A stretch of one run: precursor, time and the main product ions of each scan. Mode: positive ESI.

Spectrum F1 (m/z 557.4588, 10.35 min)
555.3554 | 407; 554.5840 | 1000; 554.3748 | 398; 553.8758 | 416; 543.3738 | 469; 537.4934 | 478; 496.6586 | 389; 392.1903 | 433; 385.0265 | 389; 357.1520 | 389; 352.8771 | 389; 299.2506 | 522; 288.9201 | 433; 284.2975 | 398; 282.3077 | 416; 248.0910 | 389; 237.9279 | 442; 226.9490 | 956

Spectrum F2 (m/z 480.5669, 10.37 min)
478.4791 | 691; 478.2702 | 794; 465.5181 | 706; 465.3064 | 618; 464.5247 | 853; 420.9664 | 676; 413.2762 | 588; 395.7373 | 691; 333.8351 | 632; 327.1383 | 676; 256.3048 | 1000; 253.2901 | 676; 242.9176 | 573; 242.2523 | 809; 240.2679 | 559; 226.9508 | 632; 219.1960 | 706; 218.0454 | 573

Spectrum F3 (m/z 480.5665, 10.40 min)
478.5437 | 578; 477.3733 | 530; 477.3081 | 530; 445.8054 | 542; 442.3077 | 518; 437.3701 | 506; 417.1972 | 518; 414.1175 | 518; 400.1276 | 518; 276.9492 | 711; 271.3277 | 650; 256.3045 | 843; 254.2956 | 530; 242.2818 | 1000; 230.2484 | 626; 223.0220 | 590; 158.9668 | 650; 139.1459 | 530

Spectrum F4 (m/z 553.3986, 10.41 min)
551.6232 | 513; 551.3604 | 901; 551.0402 | 275; 550.6241 | 850; 516.5861 | 332; 511.2893 | 264; 509.5476 | 254; 508.5431 | 570; 506.8439 | 259; 494.5516 | 290; 493.5497 | 746; 492.5511 | 1000; 429.3699 | 264; 340.3510 | 326; 279.1859 | 270; 220.9316 | 259; 165.1100 | 259; 165.0837 | 264

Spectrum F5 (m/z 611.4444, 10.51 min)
609.9437 | 587; 609.4299 | 794; 609.3556 | 674; 609.1420 | 544; 608.9507 | 892; 608.4127 | 826; 604.4896 | 609; 589.3967 | 554; 576.8967 | 1000; 566.8689 | 554; 512.5598 | 674; 370.2914 | 674; 347.2802 | 587; 313.2821 | 522; 301.7194 | 544; 272.7066 | 696; 226.9524 | 848; 154.1239 | 620

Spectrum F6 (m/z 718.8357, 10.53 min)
716.8314 | 491; 716.7988 | 897; 715.4156 | 453; 651.5273 | 519; 645.4558 | 378; 563.2262 | 396; 523.6081 | 415; 504.8214 | 378; 444.8832 | 368; 430.9101 | 491; 423.4936 | 444; 310.8422 | 358; 262.2589 | 821; 232.9108 | 462; 226.9492 | 1000; 184.0737 | 406; 164.9228 | 424; 127.0087 | 566

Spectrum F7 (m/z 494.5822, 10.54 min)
492.5518 | 529; 491.2942 | 299; 471.7882 | 211; 420.1375 | 162; 373.7189 | 166; 362.9199 | 221; 359.8759 | 156; 345.0804 | 149; 294.9372 | 185; 284.1830 | 172; 252.8877 | 169; 242.2862 | 234; 232.1337 | 182; 226.9517 | 1000; 226.9206 | 153; 188.1051 | 182; 158.9618 | 247; 129.9888 | 149

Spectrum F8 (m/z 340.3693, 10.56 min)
338.3489 | 1000; 337.3420 | 417; 287.8786 | 324; 203.9767 | 361; 200.2026 | 324; 125.1271 | 398; 100.0831 | 482

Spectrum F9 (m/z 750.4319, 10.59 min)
747.5553 | 20; 713.6723 | 22; 713.3810 | 52; 712.3813 | 167; 711.3793 | 516; 710.3818 | 475; 709.3777 | 1000; 694.3527 | 32; 693.3515 | 58; 655.3211 | 22; 654.3143 | 21; 226.9494 | 21; 216.9210 | 20

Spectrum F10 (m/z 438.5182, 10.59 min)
436.4799 | 623; 436.3552 | 852; 435.3041 | 820; 433.7649 | 672; 426.9199 | 607; 415.2686 | 967; 406.2137 | 1000; 371.1792 | 443; 370.1646 | 721; 332.1787 | 607; 301.1706 | 443; 271.3245 | 656; 266.9300 | 721; 251.0648 | 836; 243.2897 | 852; 227.7728 | 885; 214.1221 | 656; 159.9620 | 623

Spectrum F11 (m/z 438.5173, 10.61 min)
436.4009 | 493; 412.1880 | 454; 371.1630 | 402; 357.1363 | 507; 301.1639 | 532; 271.3278 | 545; 254.2821 | 493; 242.2881 | 987; 226.9565 | 493; 216.9152 | 454; 214.2493 | 389; 186.8851 | 1000; 177.1678 | 454; 133.0930 | 597

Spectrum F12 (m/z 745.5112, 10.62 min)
743.6530 | 88; 743.3925 | 56; 710.3742 | 115; 709.3778 | 1000; 693.3565 | 81; 675.7555 | 58; 521.2211 | 85; 494.5634 | 70; 475.4925 | 62; 404.9191 | 110; 311.2525 | 55; 277.0718 | 55; 268.8518 | 66; 226.9475 | 88; 216.9327 | 62; 158.9643 | 64; 143.0655 | 59; 139.1130 | 61

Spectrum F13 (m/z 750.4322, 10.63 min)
747.5189 | 39; 713.3961 | 37; 712.3836 | 216; 711.5078 | 22; 711.3774 | 417; 710.3817 | 445; 709.3801 | 1000; 696.3499 | 31; 694.3441 | 69; 693.3498 | 57; 683.4234 | 20; 631.4171 | 31; 243.1313 | 23; 226.9524 | 23; 158.9628 | 25

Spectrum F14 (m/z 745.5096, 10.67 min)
743.8353 | 50; 743.5823 | 48; 742.4965 | 52; 710.3770 | 74; 709.3798 | 1000; 693.3511 | 119; 653.3206 | 60; 502.8647 | 42; 474.9593 | 52; 441.3001 | 61; 411.3484 | 43; 369.3651 | 51; 327.3183 | 44; 263.1524 | 48; 251.0903 | 43; 226.9470 | 103; 158.9604 | 47; 115.0385 | 42

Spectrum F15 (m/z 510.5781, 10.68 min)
508.5794 | 1000; 507.3328 | 82; 507.3013 | 51; 493.5468 | 61; 492.5478 | 111; 453.7882 | 51; 442.2950 | 41; 441.2965 | 50; 310.3535 | 42; 308.8961 | 37; 306.8897 | 46; 286.3123 | 41; 283.3174 | 49; 282.3152 | 106; 258.2776 | 52; 254.2835 | 100; 226.9527 | 68; 142.9399 | 134

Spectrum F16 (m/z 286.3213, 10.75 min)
284.3241 | 388; 284.2950 | 1000; 284.0893 | 273; 268.2977 | 236; 255.1909 | 242; 253.1982 | 254; 251.1093 | 236; 244.8851 | 248; 241.1404 | 260; 226.9500 | 649; 220.8698 | 236; 216.9250 | 321; 190.1196 | 248; 189.1577 | 273; 163.1088 | 273; 158.9637 | 491; 153.0240 | 321; 144.1030 | 248

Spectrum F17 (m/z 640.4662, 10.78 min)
638.6220 | 845; 638.5296 | 405; 637.7652 | 397; 637.5659 | 690; 629.9616 | 371; 614.7446 | 466; 597.3478 | 388; 554.3676 | 397; 530.5209 | 440; 354.3738 | 371; 336.9273 | 500; 334.2061 | 362; 333.2317 | 362; 311.2914 | 578; 296.3312 | 371; 283.2593 | 1000; 263.0943 | 448; 173.1538 | 362

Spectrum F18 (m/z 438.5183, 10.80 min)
436.2868 | 320; 436.1314 | 368; 435.3753 | 328; 406.2264 | 368; 403.2195 | 368; 296.0163 | 512; 242.2889 | 1000; 226.8939 | 360; 224.9197 | 344; 217.2322 | 312; 216.2682 | 368; 215.2583 | 728; 214.2555 | 496; 212.2394 | 416; 201.9809 | 384; 186.9362 | 312; 179.1817 | 384; 120.0005 | 368

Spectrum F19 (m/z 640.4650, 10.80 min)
638.6836 | 518; 638.3919 | 600; 637.3917 | 427; 632.9577 | 527; 611.4138 | 455; 595.3501 | 455; 505.8640 | 445; 441.3004 | 591; 439.3752 | 527; 389.2673 | 409; 371.2419 | 418; 311.3022 | 409; 301.0090 | 482; 283.2671 | 491; 256.2476 | 409; 255.2323 | 527; 226.9562 | 1000; 208.1767 | 436

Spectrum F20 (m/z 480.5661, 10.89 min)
468.2299 | 357; 441.2861 | 1000; 387.7449 | 403; 363.9460 | 349; 353.7933 | 411; 343.2308 | 372; 301.1641 | 388; 280.7146 | 457; 270.3192 | 581; 258.2756 | 349; 254.2850 | 512; 243.9453 | 357; 200.9666 | 349; 185.8953 | 372; 155.1113 | 372; 149.0227 | 341; 140.1502 | 395; 133.0862 | 357

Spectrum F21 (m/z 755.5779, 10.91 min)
753.5481 | 764; 753.4073 | 87; 752.4125 | 159; 751.4827 | 60; 751.4100 | 57; 714.3755 | 55; 713.3840 | 276; 712.3830 | 676; 711.3801 | 1000; 710.3854 | 348; 709.3721 | 49; 694.3601 | 53; 557.3422 | 52; 483.3101 | 39; 414.7720 | 42; 312.0151 | 39; 280.8947 | 42; 226.9468 | 63

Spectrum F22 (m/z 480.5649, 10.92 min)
465.8863 | 1000; 442.3076 | 892; 441.2956 | 831; 439.3209 | 600; 362.7552 | 769; 347.9557 | 677; 342.9621 | 600; 283.1777 | 677; 266.2870 | 661; 265.9655 | 584; 259.1068 | 584; 256.2985 | 584; 254.2818 | 723; 242.2853 | 615; 210.0099 | 861; 197.9817 | 569; 178.1601 | 600; 146.8998 | 799

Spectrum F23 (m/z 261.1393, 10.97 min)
259.2848 | 692; 259.1547 | 692; 259.1198 | 808; 259.0234 | 885; 232.1763 | 885; 218.2688 | 1000; 201.9949 | 923; 180.9843 | 885; 180.9432 | 712; 69.0596 | 846

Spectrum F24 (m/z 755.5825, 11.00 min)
753.6222 | 45; 753.5511 | 414; 714.3907 | 69; 713.3870 | 289; 712.4987 | 46; 712.3817 | 526; 711.6436 | 45; 711.3823 | 1000; 710.3814 | 400; 709.3833 | 56; 696.3589 | 55; 695.3472 | 89; 694.3572 | 72; 577.4131 | 48; 317.0555 | 59; 255.0923 | 45; 226.9520 | 83; 158.9670 | 54

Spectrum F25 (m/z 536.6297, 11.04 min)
534.6904 | 381; 534.5931 | 349; 534.3824 | 336; 504.3108 | 297; 496.9989 | 297; 492.5504 | 1000; 472.2559 | 310; 455.7950 | 303; 453.7839 | 374; 438.5027 | 400; 352.8052 | 439; 289.7928 | 297; 265.9638 | 432; 226.9444 | 297; 188.9931 | 368; 185.8869 | 290; 184.8978 | 387; 142.9392 | 336

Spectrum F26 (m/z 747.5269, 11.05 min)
711.3796 | 198; 710.3812 | 380; 709.3796 | 1000; 695.3389 | 20; 694.3474 | 30; 693.3461 | 35; 654.3232 | 25; 631.4246 | 20; 226.9525 | 45

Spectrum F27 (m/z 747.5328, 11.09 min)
745.8187 | 25; 745.5658 | 24; 744.8310 | 30; 744.5311 | 24; 711.3785 | 402; 710.3820 | 343; 709.3796 | 1000; 495.5692 | 21; 494.5633 | 36; 226.9528 | 32

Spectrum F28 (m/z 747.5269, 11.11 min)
745.8382 | 38; 745.4108 | 25; 744.5211 | 28; 712.3819 | 46; 711.3787 | 290; 710.3835 | 392; 709.3793 | 1000; 695.3616 | 34; 694.3516 | 46; 693.3491 | 116; 655.3184 | 33; 519.2966 | 35; 494.5608 | 61; 470.2835 | 31; 469.2829 | 39; 430.9161 | 32; 243.0754 | 22; 226.9534 | 36

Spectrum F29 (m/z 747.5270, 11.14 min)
745.8220 | 33; 711.3835 | 235; 710.3826 | 343; 709.3787 | 1000; 695.3368 | 46; 694.3558 | 20; 693.3529 | 91; 523.5988 | 20; 519.2932 | 51; 495.5673 | 31; 469.2778 | 64; 200.9581 | 31

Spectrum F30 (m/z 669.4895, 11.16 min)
667.5413 | 558; 667.4775 | 522; 667.4009 | 1000; 666.5375 | 514; 605.4880 | 496; 498.8948 | 646; 431.9186 | 655; 430.9095 | 939; 383.3253 | 460; 372.2816 | 487; 362.9279 | 744; 294.9418 | 487; 260.0493 | 460; 244.8289 | 469; 232.9102 | 611; 227.9532 | 611; 226.9527 | 841; 158.9680 | 452

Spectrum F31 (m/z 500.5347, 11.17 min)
497.5735 | 374; 497.5354 | 71; 465.7399 | 79; 458.9530 | 77; 430.9141 | 106; 386.8598 | 71; 362.9310 | 116; 320.8619 | 76; 319.1299 | 124; 294.9406 | 158; 228.9489 | 73; 226.9987 | 68; 226.9516 | 1000; 184.8913 | 115; 164.1117 | 86; 158.9626 | 118; 107.0844 | 68; 53.9207 | 89

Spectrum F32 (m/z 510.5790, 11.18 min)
508.7992 | 50; 508.5805 | 1000; 508.3262 | 53; 507.7996 | 62; 493.5509 | 42; 492.5500 | 122; 366.4177 | 54; 338.3777 | 45; 296.3304 | 51; 286.3099 | 40; 283.3185 | 41; 282.3158 | 226; 258.2752 | 40; 256.2630 | 55; 254.2820 | 249; 226.9485 | 42

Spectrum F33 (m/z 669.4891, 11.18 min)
667.4830 | 1000; 667.3969 | 696; 666.9819 | 431; 666.7936 | 343; 666.5997 | 431; 661.0502 | 282; 658.9948 | 304; 621.4034 | 271; 590.6818 | 321; 519.3761 | 293; 498.8923 | 425; 447.9046 | 265; 430.9122 | 343; 362.9245 | 768; 332.9298 | 276; 232.9114 | 381; 226.9591 | 287; 210.9189 | 332

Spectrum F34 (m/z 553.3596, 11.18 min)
551.6272 | 322; 551.3522 | 143; 550.6241 | 513; 534.5233 | 158; 518.8456 | 81; 508.5449 | 151; 506.5526 | 79; 498.2800 | 390; 497.2792 | 1000; 494.5496 | 75; 493.5536 | 157; 492.5517 | 506; 441.2102 | 83; 385.1609 | 127; 357.2076 | 73; 298.3126 | 88; 253.0521 | 75; 137.1296 | 76

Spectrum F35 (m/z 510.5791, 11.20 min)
508.5782 | 1000; 507.3331 | 64; 507.2936 | 64; 493.5528 | 97; 492.5500 | 374; 441.3015 | 53; 296.3346 | 60; 287.3105 | 69; 286.3077 | 115; 284.3249 | 63; 283.3169 | 83; 282.3129 | 223; 268.3070 | 51; 258.2790 | 78; 255.2846 | 58; 254.2829 | 311; 240.2617 | 65; 227.1664 | 53

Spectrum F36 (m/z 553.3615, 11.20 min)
551.6241 | 119; 551.3531 | 78; 550.6246 | 181; 550.5812 | 43; 515.2977 | 43; 499.2800 | 93; 498.2813 | 352; 497.2780 | 1000; 494.5616 | 65; 493.5522 | 67; 492.5510 | 113; 442.2205 | 53; 441.2141 | 111; 385.1663 | 58; 296.3217 | 37; 278.2798 | 53; 264.2665 | 49; 227.9559 | 36

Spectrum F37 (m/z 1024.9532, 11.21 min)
954.2669 | 57; 758.0276 | 74; 757.8468 | 59; 621.4129 | 64; 566.8890 | 71; 510.5784 | 57; 496.5698 | 60; 495.5667 | 390; 494.5645 | 1000; 493.0847 | 57; 479.1054 | 65; 352.8928 | 74; 242.9234 | 68; 227.9499 | 68; 226.9496 | 309; 226.9115 | 83; 159.9695 | 57; 157.0854 | 64

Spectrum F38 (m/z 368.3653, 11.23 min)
366.1456 | 93; 363.7868 | 96; 327.3391 | 367; 326.3404 | 496; 320.1852 | 86; 308.3329 | 315; 303.9093 | 76; 299.9360 | 76; 283.3156 | 150; 282.3162 | 1000; 282.1437 | 88; 250.7625 | 108; 226.7859 | 78; 198.7945 | 94; 189.8700 | 81; 184.8897 | 123; 180.9576 | 76; 122.8690 | 101

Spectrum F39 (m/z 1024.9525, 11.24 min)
853.5926 | 90; 827.7766 | 109; 733.4966 | 86; 648.4628 | 88; 633.3981 | 83; 617.5161 | 86; 530.8604 | 83; 497.5502 | 92; 496.5685 | 261; 495.5699 | 294; 494.5684 | 1000; 469.9329 | 90; 430.9309 | 98; 362.9788 | 96; 265.9525 | 123; 226.9514 | 125; 166.1193 | 96; 111.1150 | 94

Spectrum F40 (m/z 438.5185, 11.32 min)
435.3543 | 493; 435.3003 | 535; 406.7116 | 493; 406.2101 | 564; 372.9616 | 676; 372.1647 | 690; 369.0133 | 648; 368.8566 | 549; 360.9567 | 662; 301.1699 | 817; 285.3115 | 634; 270.3094 | 521; 241.2733 | 507; 220.0099 | 521; 215.2537 | 535; 214.2529 | 1000; 186.2211 | 493; 137.1064 | 606

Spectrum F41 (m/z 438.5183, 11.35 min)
436.5008 | 662; 393.2703 | 591; 392.2567 | 577; 372.1623 | 605; 371.1638 | 1000; 358.1488 | 634; 355.0033 | 620; 335.0286 | 648; 318.7300 | 563; 314.3324 | 563; 297.3391 | 648; 270.7675 | 605; 251.0554 | 662; 233.1202 | 563; 226.9536 | 788; 198.8392 | 831; 187.2272 | 549; 158.9995 | 817

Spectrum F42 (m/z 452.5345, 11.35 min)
450.9849 | 487; 450.5022 | 525; 450.3831 | 513; 450.2202 | 537; 450.1822 | 675; 449.3003 | 537; 449.1862 | 587; 437.4244 | 587; 419.1182 | 500; 413.2616 | 1000; 411.4692 | 487; 393.3848 | 550; 377.3557 | 487; 259.0247 | 525; 256.3046 | 575; 177.1466 | 487; 131.8583 | 550; 130.1567 | 487

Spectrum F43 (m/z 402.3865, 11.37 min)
400.2999 | 415; 399.2723 | 490; 397.1714 | 415; 360.2875 | 564; 359.1627 | 575; 359.1287 | 426; 264.9665 | 575; 257.1336 | 458; 197.9723 | 468; 178.1280 | 607; 151.1267 | 479; 151.0900 | 468; 150.0918 | 1000; 138.9324 | 447; 133.0586 | 426; 132.0778 | 511; 129.9899 | 479; 88.0896 | 436

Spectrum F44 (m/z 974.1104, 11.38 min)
971.7609 | 79; 971.6548 | 79; 971.6026 | 83; 838.8253 | 175; 770.8636 | 83; 770.8268 | 82; 702.8542 | 158; 566.8891 | 121; 496.5726 | 170; 495.5687 | 316; 494.5641 | 1000; 430.9113 | 70; 362.9279 | 249; 359.1174 | 71; 255.1175 | 62; 226.9514 | 284; 180.1444 | 66; 158.9664 | 71

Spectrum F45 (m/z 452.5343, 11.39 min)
450.7469 | 806; 450.4641 | 694; 431.3810 | 597; 420.8109 | 742; 416.7626 | 1000; 413.2684 | 548; 387.8781 | 694; 358.2431 | 823; 315.0704 | 662; 245.9418 | 823; 228.2744 | 597; 226.2616 | 839; 211.1273 | 839; 200.2365 | 581; 181.1315 | 726; 180.9842 | 694; 169.0795 | 565

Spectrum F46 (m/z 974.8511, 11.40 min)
906.8046 | 128; 904.6108 | 68; 838.8217 | 91; 809.8602 | 73; 775.5031 | 71; 774.5114 | 72; 509.3295 | 94; 498.9174 | 122; 496.5625 | 104; 495.5670 | 251; 494.5654 | 1000; 470.3857 | 66; 468.9753 | 75; 430.9677 | 66; 430.9094 | 205; 362.9257 | 95; 226.9496 | 189; 158.9644 | 141

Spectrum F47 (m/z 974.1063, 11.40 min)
971.6938 | 95; 839.4750 | 89; 838.8551 | 97; 770.8658 | 93; 702.8623 | 89; 634.8772 | 99; 510.5667 | 87; 496.5739 | 121; 495.5691 | 400; 494.5646 | 1000; 488.2096 | 78; 438.5074 | 118; 430.9512 | 80; 430.9083 | 140; 362.9319 | 245; 329.2545 | 84; 301.8967 | 80; 226.9495 | 133

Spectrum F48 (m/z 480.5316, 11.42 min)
478.2699 | 354; 477.7999 | 281; 477.3447 | 240; 377.7310 | 234; 337.1595 | 266; 311.9272 | 286; 281.8661 | 271; 270.3159 | 234; 270.2801 | 260; 258.2839 | 271; 257.2651 | 844; 256.2658 | 1000; 243.2960 | 276; 242.9423 | 260; 228.2358 | 656; 226.9417 | 307; 200.1947 | 229; 158.1549 | 229

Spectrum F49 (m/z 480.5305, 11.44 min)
466.5003 | 207; 463.5133 | 190; 441.2963 | 198; 437.2622 | 249; 422.1429 | 207; 411.2473 | 198; 359.0081 | 190; 343.2234 | 198; 285.2997 | 236; 284.2870 | 295; 275.1836 | 211; 257.2624 | 321; 256.2633 | 1000; 254.2840 | 190; 228.2290 | 464; 190.0646 | 203; 181.1208 | 211; 109.1018 | 198

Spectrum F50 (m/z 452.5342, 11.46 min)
449.3577 | 695; 446.3185 | 678; 416.7505 | 898; 413.2762 | 796; 400.9245 | 762; 385.1913 | 678; 384.9596 | 678; 365.4283 | 983; 360.0686 | 712; 333.1807 | 695; 269.9528 | 712; 261.0266 | 864; 249.9184 | 796; 243.2929 | 678; 216.9299 | 779; 198.2196 | 712; 187.0449 | 1000; 183.0732 | 762

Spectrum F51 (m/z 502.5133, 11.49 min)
500.5185 | 1000; 499.2845 | 142; 466.3195 | 164; 458.1088 | 125; 411.2834 | 153; 388.8480 | 190; 375.2747 | 122; 373.7111 | 130; 371.1493 | 170; 363.9116 | 133; 362.9404 | 122; 301.1656 | 147; 227.9578 | 144; 226.9499 | 459; 184.8878 | 210; 173.0829 | 159; 165.1253 | 125; 100.0771 | 125

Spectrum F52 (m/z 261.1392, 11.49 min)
259.2858 | 1000; 259.2185 | 900; 259.1569 | 760; 259.1228 | 840; 259.0263 | 980; 178.9877 | 980; 173.0987 | 840

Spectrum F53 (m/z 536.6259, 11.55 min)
534.8292 | 471; 534.7969 | 442; 534.5488 | 875; 521.1198 | 461; 504.3115 | 490; 494.5389 | 654; 492.5483 | 529; 479.5416 | 433; 464.0191 | 539; 422.8424 | 452; 302.9800 | 442; 284.3271 | 481; 283.0334 | 452; 282.3207 | 442; 254.2759 | 423; 226.9506 | 452; 188.8675 | 452; 142.9413 | 1000

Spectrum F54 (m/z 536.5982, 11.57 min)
534.5715 | 730; 534.2497 | 387; 495.5355 | 971; 494.5208 | 781; 492.5862 | 350; 487.3307 | 358; 471.0984 | 358; 455.0008 | 409; 321.3079 | 380; 298.3079 | 358; 285.3351 | 701; 284.3325 | 642; 284.2953 | 1000; 256.2644 | 511; 252.2806 | 358; 223.1680 | 394; 144.9308 | 401; 142.9391 | 781

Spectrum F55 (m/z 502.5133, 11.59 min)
500.5208 | 1000; 500.2577 | 226; 497.7489 | 240; 497.5764 | 226; 496.5746 | 438; 495.5667 | 295; 489.4893 | 263; 473.1947 | 263; 459.2265 | 267; 431.4423 | 226; 363.9303 | 207; 320.8596 | 263; 315.2466 | 240; 308.3273 | 207; 261.0961 | 221; 227.9555 | 277; 226.9511 | 816; 135.1163 | 207

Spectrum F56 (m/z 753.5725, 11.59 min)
750.5418 | 688; 712.3679 | 448; 711.3755 | 520; 709.3704 | 568; 693.3701 | 560; 685.4900 | 408; 621.4080 | 432; 586.3267 | 464; 569.3629 | 456; 510.5478 | 864; 499.3157 | 408; 498.3137 | 592; 497.3075 | 1000; 495.5710 | 552; 443.7316 | 552; 313.2779 | 440; 226.9471 | 600; 158.9729 | 408

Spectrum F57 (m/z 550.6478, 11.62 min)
548.8427 | 412; 548.6047 | 351; 548.4197 | 802; 547.5598 | 405; 547.3610 | 435; 535.7088 | 367; 522.4838 | 344; 494.5711 | 603; 493.5500 | 741; 492.5465 | 1000; 284.2972 | 359; 279.2794 | 351; 266.1309 | 351; 264.2701 | 725; 256.2984 | 351; 243.9453 | 374; 228.2237 | 580; 209.0332 | 367

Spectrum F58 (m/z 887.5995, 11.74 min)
870.5344 | 153; 869.5623 | 141; 750.5291 | 155; 609.2682 | 324; 608.2690 | 155; 592.2582 | 347; 591.2634 | 1000; 590.2552 | 151; 588.5027 | 130; 559.2338 | 151; 549.2455 | 146; 533.2468 | 151; 531.2419 | 213; 494.5669 | 146; 430.9168 | 188; 410.4340 | 132; 226.9495 | 146; 158.9650 | 215

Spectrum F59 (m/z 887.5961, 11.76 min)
885.6680 | 205; 885.4731 | 303; 884.8038 | 205; 869.5526 | 196; 680.4561 | 192; 610.2760 | 218; 609.2694 | 442; 592.2535 | 429; 591.2578 | 1000; 559.2227 | 290; 549.2474 | 366; 532.2353 | 186; 531.2340 | 287; 510.5623 | 208; 494.5670 | 382; 459.2434 | 240; 226.9500 | 495; 158.9621 | 243

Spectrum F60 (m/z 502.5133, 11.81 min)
500.5180 | 1000; 500.4710 | 197; 499.7118 | 234; 457.4297 | 191; 437.2386 | 207; 325.0622 | 223; 321.8659 | 202; 307.2921 | 213; 299.0175 | 197; 294.9362 | 261; 265.9631 | 255; 235.1433 | 250; 227.9571 | 255; 226.9526 | 750; 222.1739 | 239; 184.8922 | 218; 135.0524 | 245; 129.9962 | 218

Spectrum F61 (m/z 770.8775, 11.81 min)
702.8626 | 99; 634.8823 | 199; 566.8900 | 182; 533.5389 | 85; 514.8712 | 87; 498.8980 | 247; 472.8815 | 107; 465.2222 | 83; 430.9204 | 363; 393.2090 | 88; 362.9226 | 243; 298.8557 | 92; 277.1857 | 94; 226.9525 | 1000; 173.0812 | 88; 158.9668 | 193; 146.1173 | 164; 107.9660 | 87

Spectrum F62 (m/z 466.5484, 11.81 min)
464.5193 | 861; 464.3058 | 722; 463.7792 | 1000; 463.3060 | 514; 463.2583 | 681; 454.4592 | 583; 450.5052 | 583; 357.1493 | 556; 352.8053 | 736; 338.3496 | 847; 271.3127 | 583; 270.3203 | 556; 243.2505 | 500; 242.2894 | 500; 242.2525 | 542; 226.9620 | 597; 160.8576 | 695; 158.9612 | 667

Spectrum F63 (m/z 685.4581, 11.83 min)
683.4326 | 1000; 682.4376 | 473; 681.5677 | 279; 670.5270 | 267; 621.4052 | 363; 618.4040 | 339; 549.2496 | 297; 475.3942 | 261; 457.3651 | 273; 333.9522 | 267; 283.2753 | 267; 282.2780 | 267; 227.0472 | 339; 226.9524 | 394; 214.1548 | 267; 192.1175 | 333; 164.0968 | 273; 147.1172 | 327

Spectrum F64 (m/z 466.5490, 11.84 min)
464.5223 | 1000; 464.2690 | 341; 463.7760 | 333; 420.3508 | 350; 412.4156 | 333; 403.3801 | 358; 399.2002 | 341; 397.1171 | 333; 362.9681 | 382; 362.9288 | 341; 301.2063 | 341; 297.3331 | 390; 244.2568 | 341; 243.2315 | 325; 240.2578 | 325; 228.2363 | 325; 165.0082 | 341; 145.1516 | 407

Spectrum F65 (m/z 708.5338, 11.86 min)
706.4748 | 68; 705.4965 | 110; 665.4518 | 176; 664.4585 | 428; 663.4529 | 490; 609.4045 | 58; 607.3907 | 189; 599.5377 | 59; 552.3304 | 224; 551.3297 | 304; 496.2659 | 303; 495.2648 | 1000; 440.1992 | 114; 439.2034 | 168; 428.7395 | 64; 383.1438 | 95; 362.9481 | 64; 158.9660 | 72

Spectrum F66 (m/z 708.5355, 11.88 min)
705.8087 | 40; 705.4903 | 40; 666.4794 | 40; 665.4585 | 69; 664.4529 | 487; 663.4525 | 812; 608.3937 | 77; 607.3915 | 175; 553.3323 | 76; 552.3293 | 165; 551.3292 | 525; 497.2759 | 61; 496.2684 | 332; 495.2655 | 1000; 441.2222 | 44; 440.2060 | 130; 439.2016 | 301; 383.1400 | 44

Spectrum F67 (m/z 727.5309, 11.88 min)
687.4417 | 130; 686.4390 | 487; 685.4363 | 1000

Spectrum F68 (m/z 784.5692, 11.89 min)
770.8665 | 114; 740.3635 | 91; 686.4432 | 99; 685.4340 | 158; 656.4492 | 83; 648.4343 | 114; 514.8843 | 90; 431.9189 | 81; 359.2046 | 78; 226.9514 | 323; 175.0736 | 91; 158.9646 | 76; 125.1063 | 95; 124.0858 | 80; 123.0942 | 138; 122.0969 | 1000; 108.0795 | 104; 107.0716 | 204

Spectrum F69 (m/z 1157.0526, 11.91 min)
1126.7529 | 52; 1016.8149 | 67; 991.7955 | 64; 634.8874 | 50; 595.4380 | 51; 593.3904 | 49; 584.1525 | 51; 498.8961 | 72; 496.5766 | 154; 495.5695 | 478; 495.3546 | 53; 494.5669 | 1000; 491.3320 | 48; 447.8932 | 51; 430.9128 | 46; 362.9185 | 75; 303.8195 | 69; 158.9674 | 51

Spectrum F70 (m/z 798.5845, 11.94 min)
796.5489 | 147; 735.4664 | 98; 686.4398 | 128; 685.4293 | 164; 634.8698 | 128; 608.3918 | 105; 439.3631 | 113; 430.9169 | 143; 414.4509 | 109; 381.2637 | 96; 362.9319 | 170; 316.2061 | 98; 226.9561 | 275; 158.9659 | 287; 138.1106 | 103; 137.1095 | 166; 136.1132 | 1000; 106.0656 | 101

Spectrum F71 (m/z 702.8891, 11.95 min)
699.4964 | 260; 664.4487 | 129; 663.4590 | 818; 645.5120 | 150; 636.4391 | 157; 607.4000 | 275; 566.8825 | 173; 551.3296 | 425; 498.9483 | 123; 498.8993 | 218; 495.2671 | 822; 439.2021 | 353; 430.9140 | 905; 383.1371 | 140; 363.9237 | 129; 362.9269 | 292; 226.9507 | 1000; 158.9628 | 507

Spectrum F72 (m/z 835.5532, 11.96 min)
833.7256 | 120; 702.8588 | 159; 685.4764 | 108; 685.4348 | 116; 582.2367 | 121; 581.4329 | 116; 566.8896 | 209; 498.9016 | 159; 430.9118 | 239; 362.9269 | 137; 294.9384 | 199; 226.9505 | 1000; 175.1228 | 154; 175.1000 | 104; 174.0795 | 152; 173.0779 | 793; 171.0991 | 171; 158.9631 | 114

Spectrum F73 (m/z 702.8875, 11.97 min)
700.4965 | 138; 698.9805 | 106; 669.9636 | 96; 663.4517 | 1000; 635.4286 | 183; 634.8820 | 135; 607.3875 | 173; 567.8925 | 120; 566.8816 | 192; 551.3307 | 315; 498.9005 | 291; 495.2632 | 380; 439.2026 | 193; 430.9122 | 695; 383.1364 | 97; 362.9275 | 310; 226.9516 | 446; 158.9623 | 330

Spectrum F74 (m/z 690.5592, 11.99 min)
688.5507 | 28; 688.4488 | 334; 687.5455 | 24; 687.4409 | 1000; 686.4377 | 731; 607.4124 | 42; 465.7827 | 22; 164.0946 | 66

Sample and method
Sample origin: Cyanobacteria
Mass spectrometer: maXis
Preparation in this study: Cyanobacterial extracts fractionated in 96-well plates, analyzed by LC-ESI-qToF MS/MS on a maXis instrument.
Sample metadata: method: LC-ESI-qToF MS/MS, maXis
Study: Cyanobacteria
